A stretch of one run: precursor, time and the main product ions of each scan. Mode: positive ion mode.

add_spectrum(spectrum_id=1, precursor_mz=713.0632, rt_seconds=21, mz=[177.0321, 179.0293, 285.0292, 287.0255, 336.0328, 338.0301, 340.0270, 342.0233, 391.0291, 393.0261, 444.0290, 446.0264, 448.0230, 499.0254], relInt=[13, 14, 16, 10, 28, 100, 82, 16, 8, 9, 17, 28, 11, 13])

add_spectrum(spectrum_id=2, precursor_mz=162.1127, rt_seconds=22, mz=[60.0826, 103.0379, 132.0751, 144.1011, 162.1117], relInt=[10, 5, 15, 100, 31])

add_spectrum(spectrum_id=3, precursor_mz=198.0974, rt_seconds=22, mz=[132.0762, 144.1013, 162.1105], relInt=[17, 100, 47])

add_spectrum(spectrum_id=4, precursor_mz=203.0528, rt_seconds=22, mz=[82.9425, 104.9936, 120.9658, 132.0760, 144.1014, 162.1118, 203.0510], relInt=[5, 8, 44, 11, 100, 71, 27])

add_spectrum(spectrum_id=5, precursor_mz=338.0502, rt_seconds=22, mz=[114.9023, 132.0700, 144.1023, 162.1108, 198.0985, 202.9642, 202.9719, 203.0525, 254.8490], relInt=[6, 8, 100, 64, 6, 7, 13, 50, 5])

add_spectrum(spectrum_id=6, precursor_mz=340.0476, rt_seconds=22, mz=[144.1009, 162.1117, 176.0117, 176.0688, 202.9695, 203.0046, 203.0531, 203.0650, 338.1095], relInt=[100, 87, 19, 8, 62, 6, 39, 6, 15])

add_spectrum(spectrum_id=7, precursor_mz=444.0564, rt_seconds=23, mz=[114.8923, 136.9373, 144.0998, 162.1111, 176.0660, 179.0279, 198.0959, 202.9702, 203.0494, 244.9551, 260.9262, 268.8267], relInt=[5, 7, 20, 40, 5, 4, 5, 21, 19, 16, 100, 7])

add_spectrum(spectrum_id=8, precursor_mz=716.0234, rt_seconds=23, mz=[136.9397, 202.9673, 218.9438, 234.9168, 260.9266, 268.8288, 276.9001, 292.8738, 294.8708, 300.9434, 308.8502, 310.8472, 440.9058, 604.9095], relInt=[21, 24, 22, 21, 100, 20, 37, 61, 19, 28, 19, 20, 22, 36])

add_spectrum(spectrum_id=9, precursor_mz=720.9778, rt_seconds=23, mz=[218.9432, 234.9149, 260.9256, 276.8996, 292.8747, 294.8734, 316.9193, 440.9037, 458.8773, 522.9069, 540.8768, 556.8517, 604.7463, 604.9080], relInt=[42, 35, 99, 78, 100, 91, 38, 41, 40, 36, 62, 50, 35, 60])

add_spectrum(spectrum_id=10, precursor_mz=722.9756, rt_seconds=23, mz=[218.9428, 234.9165, 260.9278, 276.9013, 278.8987, 292.8756, 294.8723, 300.9438, 316.9214, 506.7928, 540.8884, 556.8589, 720.6870, 720.8601], relInt=[37, 32, 38, 39, 41, 89, 100, 38, 49, 30, 45, 36, 31, 87])

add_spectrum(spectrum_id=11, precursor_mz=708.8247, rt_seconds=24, mz=[136.9387, 218.9412, 234.9161, 278.8990, 294.8717, 316.9176, 332.8916, 414.8966, 442.9033, 512.8699, 528.8436, 540.8756, 610.8491, 708.8275], relInt=[51, 32, 74, 25, 25, 65, 72, 38, 9, 87, 24, 22, 100, 53])

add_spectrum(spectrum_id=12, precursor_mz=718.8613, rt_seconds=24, mz=[136.9392, 218.9436, 234.9153, 292.8762, 294.8711, 316.9182, 332.8929, 414.8973, 512.8718, 528.8476, 554.8613, 610.8486, 708.8246, 718.8621], relInt=[23, 33, 100, 33, 16, 85, 81, 44, 79, 18, 17, 88, 33, 36])

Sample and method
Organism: Homo sapiens
Material: plasma
Title: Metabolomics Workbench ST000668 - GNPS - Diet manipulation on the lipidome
